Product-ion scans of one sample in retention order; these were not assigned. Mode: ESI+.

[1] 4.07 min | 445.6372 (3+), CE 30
strong (>30%): 184.6348 202.1082 257.1598 284.6856 294.0331 334.7277 585.3697 1213.8102
medium (5-30%): 258.2833

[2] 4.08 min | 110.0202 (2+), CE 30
strong (>30%): 77.9988 87.0041 89.5068 98.5121
medium (5-30%): 87.5055 88.0043 99.5123 110.0202 113.9638 131.9744 154.9905
weak (<5%): 86.0065 90.0084 99.0135 118.5277

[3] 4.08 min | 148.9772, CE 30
strong (>30%): 108.0447 121.0290 126.9720
medium (5-30%): 59.9951 90.1040 121.0389 122.0317 144.9823

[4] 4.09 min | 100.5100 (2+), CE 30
strong (>30%): 59.0605 79.0181
medium (5-30%): 47.2911 49.7653 60.0446 70.0129 71.4028 73.6136 85.0162 88.0235 127.7687 168.1605 185.3354

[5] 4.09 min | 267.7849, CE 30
strong (>30%): 143.0946 193.1394 202.1078
medium (5-30%): 184.2313 199.2835

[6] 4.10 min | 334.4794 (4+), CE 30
strong (>30%): 193.1401 202.1080 302.1984
medium (5-30%): 143.0950 144.8796 184.1339 229.2219 233.9075 284.6827 285.1857 474.6310

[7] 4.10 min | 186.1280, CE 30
strong (>30%): 186.1283
medium (5-30%): 55.9346 91.9557 114.9715 118.9430 119.9509 119.9756 135.9462 163.9402 181.9511
weak (<5%): 98.0706 113.9634

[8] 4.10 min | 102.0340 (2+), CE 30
strong (>30%): 70.0127 79.0180
medium (5-30%): 56.9649 58.5046 67.5100 81.5207 88.0233 90.5260
weak (<5%): 59.0605 61.0073 79.5202 99.5312

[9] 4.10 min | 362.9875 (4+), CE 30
strong (>30%): 202.1079 284.6815 285.1849 345.8706 509.3520 1245.2797

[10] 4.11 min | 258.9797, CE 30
strong (>30%): 81.0701 102.0918 123.1174 171.1239 202.1081

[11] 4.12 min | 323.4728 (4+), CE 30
strong (>30%): 143.0948 202.1077
medium (5-30%): 171.1263 193.1385 214.1995 270.4160 284.1876 302.1973 377.8268 450.2757 700.6646 759.0801

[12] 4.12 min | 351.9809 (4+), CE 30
strong (>30%): 171.1268 202.1077 216.1246 284.6827 475.3941 497.9558 585.3798

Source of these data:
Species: Thermus thermophilus
Acquired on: Thermo Orbitrap Exploris 120
Group: thermophile
Method: positive ion mode
Treatment: thermophilic isolate inoculated, 55 C for 48 hours
Strain: isolate AR1
Material: sterilized milk culture
Run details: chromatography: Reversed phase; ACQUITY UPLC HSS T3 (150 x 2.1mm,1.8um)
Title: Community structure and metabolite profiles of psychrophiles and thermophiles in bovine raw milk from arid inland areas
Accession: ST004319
